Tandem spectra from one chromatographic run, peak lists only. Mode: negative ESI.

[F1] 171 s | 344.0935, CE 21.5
53.943	6%
99.924	48%
100.932	15%
101.954	6%
115.919	31%
132.923	7%
144.922	37%
147.920	12%
149.936	35%
184.044	7%
193.926	24%
209.214	7%
209.867	13%
299.095	100%

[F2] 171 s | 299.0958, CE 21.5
99.924	3%
116.927	15%
133.869	2%
197.856	5%
199.851	4%
224.864	2%
234.014	2%
287.094	3%
297.040	2%
299.096	100%

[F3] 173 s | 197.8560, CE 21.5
69.988	17%
135.931	2%
153.092	2%
166.966	1%
192.833	2%
197.856	100%

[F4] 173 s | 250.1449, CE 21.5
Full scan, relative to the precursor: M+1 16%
82.071	2%
83.905	2%
88.966	2%
103.918	7%
123.945	3%
188.081	3%
204.981	5%
250.145	100%

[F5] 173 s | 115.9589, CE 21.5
99.924	100%
115.959	5%

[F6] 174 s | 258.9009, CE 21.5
99.924	5%
200.858	100%

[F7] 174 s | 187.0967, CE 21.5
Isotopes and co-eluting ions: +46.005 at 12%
69.942	32%
97.930	4%
98.880	3%
98.938	3%
99.924	5%
113.925	10%
125.096	44%
126.099	4%
141.128	4%
142.897	3%
142.928	3%
143.898	6%
158.892	9%
159.893	8%
187.097	100%

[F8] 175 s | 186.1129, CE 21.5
99.924	9%
125.096	58%
142.897	8%
158.893	9%
186.113	100%

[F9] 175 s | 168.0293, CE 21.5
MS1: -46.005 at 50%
55.048	22%
64.768	22%
71.112	55%
71.117	51%
71.120	40%
125.096	100%
165.220	24%

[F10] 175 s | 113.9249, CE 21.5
68.994	12%
69.998	11%
97.930	14%
98.872	1%
113.925	100%

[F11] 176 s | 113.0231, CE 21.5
68.994	100%

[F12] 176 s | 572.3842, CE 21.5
56.930	5%
132.997	3%
231.109	2%
287.286	36%
288.293	10%
409.298	2%
471.393	3%
512.363	100%
513.370	32%

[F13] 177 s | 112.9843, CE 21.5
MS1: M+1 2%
68.994	100%
70.516	2%
112.984	10%

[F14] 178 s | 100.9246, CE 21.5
69.727	9%
100.925	100%

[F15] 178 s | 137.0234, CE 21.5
93.033	100%
103.964	12%
137.024	78%

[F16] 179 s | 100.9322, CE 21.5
68.945	9%
100.932	100%

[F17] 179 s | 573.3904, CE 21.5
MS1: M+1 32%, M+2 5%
57.042	6%
224.069	2%
242.080	1%
288.293	40%
513.369	100%

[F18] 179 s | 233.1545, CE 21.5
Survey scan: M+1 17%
83.049	1%
89.905	1%
111.007	1%
129.018	1%
131.005	1%
132.121	1%
188.942	1%
233.154	100%

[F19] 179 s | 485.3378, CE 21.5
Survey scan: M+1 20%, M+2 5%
53.928	3%
70.936	2%
70.941	2%
196.038	3%
214.048	3%
288.293	100%
337.219	1%
485.338	51%

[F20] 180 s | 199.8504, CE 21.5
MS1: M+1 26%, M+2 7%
99.924	4%
199.850	100%

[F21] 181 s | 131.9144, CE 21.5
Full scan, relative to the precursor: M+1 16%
99.924	7%
100.932	7%
115.919	100%

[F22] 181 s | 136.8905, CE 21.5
67.223	2%
70.574	13%
75.353	2%
93.033	15%
136.891	100%

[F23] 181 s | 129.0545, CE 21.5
52.984	21%
84.937	24%
84.984	60%
85.028	36%
92.945	24%
99.924	100%
101.023	28%
129.055	35%

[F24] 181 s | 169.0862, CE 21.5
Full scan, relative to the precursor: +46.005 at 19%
86.116	5%
97.065	7%
112.136	6%
125.096	100%
169.086	41%

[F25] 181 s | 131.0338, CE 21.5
59.012	3%
85.065	7%
87.044	13%
98.938	8%
99.924	44%
103.094	3%
113.925	100%
131.033	5%

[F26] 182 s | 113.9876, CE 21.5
68.994	100%
69.998	96%
70.093	44%
97.930	87%
98.863	4%
113.988	14%

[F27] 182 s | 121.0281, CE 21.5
94.028	3%
100.925	4%
121.028	100%

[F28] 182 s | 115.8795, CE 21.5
70.023	6%
70.027	16%
99.924	100%

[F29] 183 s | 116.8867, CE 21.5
99.924	100%
100.924	20%

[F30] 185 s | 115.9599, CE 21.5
70.233	13%
99.924	100%
115.960	6%

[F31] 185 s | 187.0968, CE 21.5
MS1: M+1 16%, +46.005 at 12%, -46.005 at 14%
59.012	3%
83.069	3%
97.930	3%
98.938	4%
99.925	6%
113.925	10%
115.919	4%
116.927	3%
125.096	45%
142.897	7%
143.898	6%
158.892	7%
159.893	13%
187.097	100%

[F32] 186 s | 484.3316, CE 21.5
52.988	3%
52.991	2%
81.032	2%
97.936	3%
196.038	7%
214.048	3%
219.787	3%
287.286	100%
288.293	22%
468.700	3%
484.332	76%

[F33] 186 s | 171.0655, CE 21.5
74.881	11%
97.930	12%
98.109	11%
109.064	11%
113.924	15%
115.919	17%
127.075	100%
127.111	16%
171.065	49%

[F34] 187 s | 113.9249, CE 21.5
68.994	11%
69.998	10%
82.061	1%
97.930	10%
113.925	100%

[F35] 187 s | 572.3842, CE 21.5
56.930	4%
146.896	2%
151.102	2%
224.070	2%
226.078	2%
232.874	2%
287.286	36%
288.293	8%
512.363	100%
513.369	34%

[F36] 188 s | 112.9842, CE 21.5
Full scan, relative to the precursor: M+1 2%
68.994	100%
112.984	10%

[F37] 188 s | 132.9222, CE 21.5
100.932	8%
115.919	100%
116.920	5%
132.922	20%

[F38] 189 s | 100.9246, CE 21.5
99.924	32%
100.897	1%
100.903	1%
100.925	31%
100.932	100%
100.964	1%

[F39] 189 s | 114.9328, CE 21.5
68.994	5%
97.930	10%
99.891	1%
99.924	83%
114.933	100%

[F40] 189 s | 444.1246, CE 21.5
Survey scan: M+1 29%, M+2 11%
99.924	68%
100.932	16%
115.920	48%
144.922	46%
184.217	3%
399.127	100%
400.135	6%

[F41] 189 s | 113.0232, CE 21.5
68.994	100%

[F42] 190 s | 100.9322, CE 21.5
69.085	8%
100.932	100%

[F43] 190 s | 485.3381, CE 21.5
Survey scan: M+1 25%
53.928	5%
68.944	3%
68.948	1%
196.037	8%
214.048	3%
288.293	100%
485.338	81%

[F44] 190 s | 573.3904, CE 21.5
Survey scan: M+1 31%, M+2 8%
57.042	6%
224.069	2%
288.293	37%
513.369	100%

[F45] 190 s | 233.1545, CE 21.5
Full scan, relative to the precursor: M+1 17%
67.080	1%
70.938	3%
83.049	1%
188.941	1%
233.154	100%

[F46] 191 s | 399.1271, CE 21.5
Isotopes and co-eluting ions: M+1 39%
63.030	1%
64.999	1%
68.951	7%
68.955	19%
99.134	1%
115.920	3%
134.025	1%
154.822	1%
281.790	1%
381.117	2%
399.127	100%

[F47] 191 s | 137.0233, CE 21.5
93.033	86%
137.023	100%

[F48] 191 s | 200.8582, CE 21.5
99.924	9%
200.859	100%

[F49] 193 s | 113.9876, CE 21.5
68.994	100%
69.998	92%
97.930	94%
105.906	4%
113.988	19%

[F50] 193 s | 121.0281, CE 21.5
94.028	4%
100.925	4%
121.028	100%

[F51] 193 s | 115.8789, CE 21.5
70.462	12%
99.924	100%

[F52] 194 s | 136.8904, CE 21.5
70.950	2%
71.087	8%
75.922	2%
93.033	16%
136.891	100%

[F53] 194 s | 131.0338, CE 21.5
52.032	3%
61.059	3%
85.064	5%
87.044	14%
98.938	6%
99.924	33%
113.925	100%
131.034	5%

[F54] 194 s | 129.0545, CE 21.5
52.900	12%
78.974	12%
82.960	12%
84.937	20%
84.984	43%
99.924	100%
129.054	18%

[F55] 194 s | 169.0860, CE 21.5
70.024	49%
70.029	10%
96.102	6%
97.064	9%
125.060	14%
125.096	100%
134.894	6%
163.155	6%
169.086	41%

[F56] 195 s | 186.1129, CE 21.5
99.924	8%
125.096	64%
142.897	12%
158.892	11%
186.113	100%

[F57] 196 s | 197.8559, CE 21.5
66.951	2%
94.925	2%
139.078	2%
197.856	100%

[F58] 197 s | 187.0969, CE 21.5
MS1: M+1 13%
97.930	4%
98.938	5%
99.925	4%
100.931	3%
113.925	10%
115.920	5%
116.927	5%
122.901	2%
125.096	47%
126.100	4%
142.897	3%
143.107	4%
143.898	6%
158.892	6%
159.893	10%
169.108	3%
187.097	100%

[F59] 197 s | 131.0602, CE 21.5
81.890	3%
85.064	5%
87.044	12%
99.924	38%
113.925	100%
128.135	3%
131.060	59%

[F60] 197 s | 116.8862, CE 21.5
99.924	100%
100.924	19%

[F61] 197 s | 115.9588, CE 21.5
68.963	43%
68.967	6%
99.924	100%

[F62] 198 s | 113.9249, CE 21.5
68.994	14%
69.998	14%
85.950	1%
97.930	11%
113.925	100%

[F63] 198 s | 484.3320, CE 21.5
68.946	54%
196.037	8%
287.286	100%
288.293	11%
404.101	2%
484.332	90%

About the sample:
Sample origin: Solanum lycopersicum
MS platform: Thermo Q Exactive Plus Orbitrap
Study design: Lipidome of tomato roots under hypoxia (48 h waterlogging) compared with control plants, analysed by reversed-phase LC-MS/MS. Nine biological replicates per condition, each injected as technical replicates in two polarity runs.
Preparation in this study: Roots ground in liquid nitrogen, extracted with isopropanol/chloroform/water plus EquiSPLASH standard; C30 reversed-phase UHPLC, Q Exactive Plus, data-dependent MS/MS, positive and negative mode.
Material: roots
Strain: Moneymaker
Extract: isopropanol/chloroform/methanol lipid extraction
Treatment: hypoxia (48 h waterlogging)
Method: C30 reversed phase, negative mode
Dataset: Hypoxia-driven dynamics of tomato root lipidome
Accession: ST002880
